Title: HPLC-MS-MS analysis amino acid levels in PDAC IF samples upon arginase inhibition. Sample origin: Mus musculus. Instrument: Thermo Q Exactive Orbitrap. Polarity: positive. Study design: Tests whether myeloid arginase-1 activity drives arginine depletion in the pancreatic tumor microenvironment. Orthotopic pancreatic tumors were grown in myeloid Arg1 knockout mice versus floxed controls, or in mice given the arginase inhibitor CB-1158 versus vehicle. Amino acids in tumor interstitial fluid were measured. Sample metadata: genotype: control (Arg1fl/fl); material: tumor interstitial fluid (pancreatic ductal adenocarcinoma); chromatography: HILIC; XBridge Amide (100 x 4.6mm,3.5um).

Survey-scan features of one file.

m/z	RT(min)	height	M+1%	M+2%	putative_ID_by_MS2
288.2894	4.30	1.2e6	18	-
114.0662	4.30	9.3e5	-	-
304.2995	4.32	1.1e7	21	2
425.1693	4.35	4.5e7	18	6
409.1955	4.35	1.4e7	18	2
463.1253	4.35	4.5e6	18	13
447.1512	4.35	3.3e6	19	6
467.2485	4.35	1.4e6	17	-
387.2136	4.37	2.3e8	18	3
445.2667	4.37	2.0e7	18	3
83.0603	4.37	1.2e7	-	-
284.3309	4.37	4.6e6	19	-
483.2226	4.37	2.8e6	21	8
300.2894	4.37	1.8e6	18	5
198.0524	4.37	1.2e6	7	-
258.2790	4.37	8.2e5	15	-
256.2998	4.39	1.4e6	17	-
456.4043	4.39	8.4e5	36	-
496.3392	4.41	3.4e7	23	2	LPC 16:0, C24H50NO7P [M+H]+
400.3415	4.41	1.1e7	25	3
428.3729	4.41	8.5e6	27	4
426.3573	4.41	5.3e6	27	-
424.3417	4.41	3.6e6	21	-
156.1382	4.41	2.9e6	10	-
438.2972	4.41	2.6e6	27	-
482.3601	4.41	2.6e6	29	-
372.3105	4.41	2.5e6	21	-
480.3442	4.41	2.2e6	25	-
230.2477	4.41	2.0e6	13	-
398.3259	4.41	1.7e6	24	-
466.3286	4.41	1.4e6	27	-
448.3415	4.41	1.4e6	31	-
370.2586	4.41	1.1e6	28	16
370.2948	4.41	1.0e6	23	-
494.3237	4.41	9.7e5	27	-
467.1799	4.44	1.6e6	16	-
181.0282	4.49	1.1e7	6	1
222.0548	4.49	3.2e6	7	-
79.9897	4.49	1.7e6	2	-
241.0494	4.49	1.2e6	10	-
